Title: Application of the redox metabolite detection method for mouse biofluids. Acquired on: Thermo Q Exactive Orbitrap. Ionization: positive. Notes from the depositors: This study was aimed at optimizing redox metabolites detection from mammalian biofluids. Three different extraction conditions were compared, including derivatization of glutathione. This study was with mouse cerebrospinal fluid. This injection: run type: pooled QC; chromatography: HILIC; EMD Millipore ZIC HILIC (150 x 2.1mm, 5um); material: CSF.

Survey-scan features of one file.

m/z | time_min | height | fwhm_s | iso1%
855.763 | 19.74 | 2.3e4 | 6 | -
203.955 | 19.74 | 2.1e4 | 12 | -
115.112 | 19.74 | 2.0e4 | 57 | -
137.096 | 19.74 | 1.8e4 | 15 | -
504.835 | 19.74 | 1.8e4 | 17 | -
488.357 | 19.74 | 1.7e4 | 14 | -
342.885 | 19.74 | 1.7e4 | 21 | -
690.762 | 19.77 | 3.1e4 | 26 | -
603.818 | 19.77 | 2.9e4 | 23 | -
729.791 | 19.77 | 2.0e4 | 15 | -
728.749 | 19.77 | 1.8e4 | 18 | -
656.776 | 19.79 | 3.0e4 | 18 | -
526.882 | 19.79 | 2.9e4 | 44 | -
716.828 | 19.79 | 2.4e4 | 29 | -
707.809 | 19.79 | 2.2e4 | 15 | -
278.268 | 19.79 | 2.1e4 | 87 | -
763.745 | 19.79 | 2.1e4 | 12 | -
227.200 | 19.79 | 1.8e4 | 12 | -
798.711 | 19.79 | 1.8e4 | 18 | -
822.792 | 19.82 | 3.3e4 | 26 | -
447.849 | 19.82 | 3.1e4 | 35 | -
625.787 | 19.82 | 2.8e4 | 20 | -
466.841 | 19.82 | 2.5e4 | 38 | -
168.158 | 19.82 | 2.0e4 | 36 | -
476.198 | 19.82 | 1.6e4 | 12 | -
524.836 | 19.84 | 3.4e4 | 36 | -
317.191 | 19.84 | 2.5e4 | 21 | -
276.914 | 19.84 | 2.3e4 | 32 | -
231.159 | 19.84 | 1.8e4 | 12 | -
137.107 | 19.84 | 1.8e4 | 12 | -
157.086 | 19.84 | 1.8e4 | 23 | -
444.851 | 19.87 | 4.0e4 | 39 | -
187.133 | 19.89 | 2.4e4 | 14 | -
112.095 | 19.89 | 2.0e4 | 8 | -
570.808 | 19.92 | 3.7e4 | 45 | -
348.878 | 19.92 | 2.2e4 | 24 | -
300.201 | 19.92 | 2.1e4 | 12 | -
496.819 | 19.92 | 1.9e4 | 8 | -
416.372 | 19.94 | 2.6e4 | 11 | -
457.157 | 19.94 | 2.4e4 | 29 | -
197.154 | 19.94 | 2.3e4 | 24 | -
154.097 | 19.94 | 2.0e4 | 20 | -
644.768 | 19.94 | 1.8e4 | 15 | -
358.879 | 19.97 | 3.9e4 | 60 | -
280.923 | 19.97 | 2.5e4 | 9 | -
262.912 | 19.97 | 1.8e4 | 20 | -
195.138 | 19.97 | 1.8e4 | 27 | -
200.201 | 19.97 | 1.5e4 | 21 | -
247.226 | 19.99 | 2.4e4 | 18 | -
152.118 | 19.99 | 2.4e4 | 27 | -
126.128 | 19.99 | 2.1e4 | 66 | -
760.218 | 19.99 | 2.0e4 | 12 | -
109.076 | 19.99 | 1.6e4 | 9 | -
118.050 | 20.02 | 2.1e4 | 39 | -
103.131 | 20.02 | 2.1e4 | 17 | -
177.113 | 20.02 | 2.0e4 | 20 | -
137.071 | 20.02 | 1.9e4 | 12 | -
112.076 | 20.02 | 1.8e4 | 24 | -
388.850 | 20.05 | 2.4e4 | 24 | -
277.179 | 20.05 | 2.3e4 | 21 | -
272.915 | 20.05 | 2.0e4 | 11 | -
189.148 | 20.05 | 1.9e4 | 51 | -
254.175 | 20.05 | 1.8e4 | 9 | -
322.879 | 20.07 | 3.5e4 | 27 | -
148.060 | 20.07 | 2.0e4 | 57 | -
202.933 | 20.07 | 2.0e4 | 27 | -
129.066 | 20.07 | 1.7e4 | 30 | -
476.198 | 20.07 | 1.7e4 | 8 | -
306.902 | 20.10 | 3.8e4 | 38 | -
620.435 | 20.10 | 2.4e4 | 51 | -
170.165 | 20.10 | 2.3e4 | 39 | -
125.037 | 20.10 | 2.2e4 | 18 | -
280.911 | 20.10 | 2.0e4 | 33 | -
262.165 | 20.10 | 2.0e4 | 9 | -
450.851 | 20.10 | 1.8e4 | 18 | -
173.201 | 20.10 | 1.8e4 | 17 | -
133.101 | 20.10 | 1.7e4 | 21 | -
145.134 | 20.10 | 1.7e4 | 11 | -
184.133 | 20.10 | 1.5e4 | 26 | -
217.180 | 20.10 | 1.3e4 | 14 | -
462.819 | 20.12 | 2.6e4 | 30 | -
120.044 | 20.12 | 2.5e4 | 48 | -
366.868 | 20.12 | 2.3e4 | 24 | -
137.096 | 20.12 | 2.3e4 | 23 | -
199.133 | 20.12 | 2.0e4 | 14 | -
168.149 | 20.12 | 1.9e4 | 56 | -
157.097 | 20.12 | 1.9e4 | 12 | -
141.066 | 20.12 | 1.8e4 | 18 | -
73.076 | 20.12 | 1.6e4 | 11 | -
488.358 | 20.12 | 1.6e4 | 18 | -
124.041 | 20.12 | 1.5e4 | 18 | -
146.081 | 20.12 | 1.5e4 | 8 | -
396.848 | 20.15 | 3.0e4 | 74 | -
174.112 | 20.15 | 2.2e4 | 47 | -
88.112 | 20.15 | 2.1e4 | 45 | -
230.139 | 20.15 | 2.0e4 | 12 | -
187.097 | 20.15 | 1.9e4 | 47 | -
240.096 | 20.15 | 1.9e4 | 32 | -
422.838 | 20.15 | 1.8e4 | 29 | -
87.044 | 20.15 | 1.7e4 | 27 | -
150.091 | 20.15 | 1.7e4 | 8 | -
194.154 | 20.17 | 3.2e4 | 20 | -
97.076 | 20.17 | 2.3e4 | 59 | -
195.088 | 20.17 | 1.9e4 | 23 | -
208.133 | 20.17 | 1.8e4 | 35 | -
217.106 | 20.17 | 1.3e4 | 14 | -
550.217 | 20.17 | 1.3e4 | 9 | -
124.097 | 20.20 | 1.8e4 | 12 | -
144.043 | 20.20 | 1.7e4 | 26 | -
220.133 | 20.22 | 2.0e4 | 20 | -
193.122 | 20.22 | 2.0e4 | 27 | -
236.164 | 20.22 | 1.9e4 | 11 | -
187.945 | 20.22 | 1.9e4 | 11 | -
428.842 | 20.22 | 1.6e4 | 8 | -
143.081 | 20.22 | 1.5e4 | 24 | -
214.939 | 20.25 | 2.3e4 | 17 | -
136.076 | 20.25 | 2.2e4 | 56 | -
159.100 | 20.25 | 2.0e4 | 32 | -
152.107 | 20.25 | 1.8e4 | 18 | -
297.925 | 20.25 | 1.7e4 | 17 | -
390.831 | 20.25 | 1.7e4 | 11 | -
234.149 | 20.25 | 1.6e4 | 35 | -
189.122 | 20.25 | 1.4e4 | 15 | -
125.038 | 20.27 | 1.8e4 | 21 | -
156.113 | 20.27 | 1.7e4 | 17 | -
279.180 | 20.27 | 1.7e4 | 20 | -
152.070 | 20.27 | 1.6e4 | 6 | -
96.044 | 20.27 | 1.5e4 | 24 | -
150.103 | 20.27 | 1.3e4 | 17 | -
196.938 | 20.30 | 2.1e4 | 11 | -
177.112 | 20.30 | 1.8e4 | 14 | -
166.086 | 20.30 | 1.6e4 | 11 | -
184.073 | 20.32 | 2.5e4 | 26 | -
200.128 | 20.32 | 2.0e4 | 6 | -
159.157 | 20.32 | 1.8e4 | 44 | -
371.315 | 20.35 | 1.6e4 | 12 | -
173.081 | 20.35 | 1.6e4 | 9 | -
241.191 | 20.35 | 1.3e4 | 11 | -
212.164 | 20.37 | 2.2e4 | 33 | -
457.157 | 20.37 | 2.0e4 | 27 | -
173.154 | 20.37 | 1.7e4 | 44 | -
123.092 | 20.40 | 2.4e4 | 124 | -
247.226 | 20.40 | 2.1e4 | 24 | -
278.927 | 20.40 | 1.7e4 | 17 | -
133.101 | 20.40 | 1.4e4 | 8 | -
251.046 | 20.40 | 1.4e4 | 12 | -
340.915 | 20.42 | 2.2e4 | 42 | -
78.956 | 20.45 | 2.4e4 | 48 | -
375.902 | 20.45 | 2.0e4 | 17 | -
182.009 | 20.45 | 1.5e4 | 12 | -
262.143 | 20.45 | 1.4e4 | 17 | -
142.134 | 20.47 | 1.6e4 | 12 | -
359.922 | 20.47 | 1.5e4 | 11 | -
156.945 | 20.47 | 1.5e4 | 27 | -
137.071 | 20.47 | 1.4e4 | 20 | -
114.066 | 20.47 | 1.2e4 | 15 | -
112.076 | 20.50 | 2.1e4 | 32 | -
200.128 | 20.50 | 1.8e4 | 14 | -
405.299 | 20.50 | 1.7e4 | 39 | -
179.092 | 20.50 | 1.1e4 | 9 | -
121.086 | 20.52 | 1.8e4 | 14 | -
360.864 | 20.55 | 1.6e4 | 14 | -
130.123 | 20.55 | 1.6e4 | 20 | -
103.131 | 20.55 | 1.3e4 | 8 | -
98.984 | 20.57 | 3.8e4 | 11 | -
152.118 | 20.57 | 2.5e4 | 44 | -
832.237 | 20.57 | 1.7e4 | 23 | -
153.139 | 20.57 | 1.6e4 | 35 | -
144.175 | 20.57 | 1.4e4 | 15 | -
290.918 | 20.60 | 2.0e4 | 20 | -
124.076 | 20.60 | 1.6e4 | 53 | -
125.060 | 20.60 | 1.6e4 | 21 | -
251.054 | 20.60 | 1.6e4 | 14 | -
155.070 | 20.60 | 1.6e4 | 26 | -
128.143 | 20.62 | 1.6e4 | 15 | -
286.212 | 20.62 | 1.5e4 | 15 | -
266.865 | 20.65 | 2.4e4 | 30 | -
202.918 | 20.65 | 2.2e4 | 42 | -
234.923 | 20.65 | 1.9e4 | 39 | -
154.050 | 20.65 | 1.8e4 | 20 | -
199.133 | 20.65 | 1.6e4 | 9 | -
155.154 | 20.65 | 1.6e4 | 20 | -
185.092 | 20.65 | 1.5e4 | 12 | -
196.133 | 20.65 | 1.3e4 | 21 | -
98.984 | 20.67 | 3.7e4 | 6 | -
532.384 | 20.67 | 1.9e4 | 18 | -
686.199 | 20.67 | 1.6e4 | 20 | -
273.167 | 20.67 | 1.3e4 | 15 | -
159.113 | 20.67 | 1.3e4 | 15 | -
213.215 | 20.70 | 2.3e4 | 56 | -
155.081 | 20.70 | 1.7e4 | 21 | -
244.190 | 20.70 | 1.7e4 | 15 | -
256.175 | 20.70 | 1.6e4 | 15 | -
152.107 | 20.70 | 1.4e4 | 12 | -
206.943 | 20.70 | 1.4e4 | 23 | -
87.044 | 20.72 | 1.8e4 | 29 | -
153.066 | 20.72 | 1.7e4 | 39 | -
129.066 | 20.72 | 1.7e4 | 15 | -
70.065 | 20.72 | 1.5e4 | 21 | -
169.097 | 20.75 | 1.7e4 | 15 | -
107.086 | 20.75 | 1.6e4 | 12 | -
208.938 | 20.77 | 1.7e4 | 8 | -
160.152 | 20.80 | 2.0e4 | 17 | -
163.029 | 20.80 | 1.4e4 | 14 | -
374.856 | 20.82 | 1.8e4 | 15 | -
346.982 | 20.82 | 1.7e4 | 11 | -
200.128 | 20.87 | 1.4e4 | 6 | -
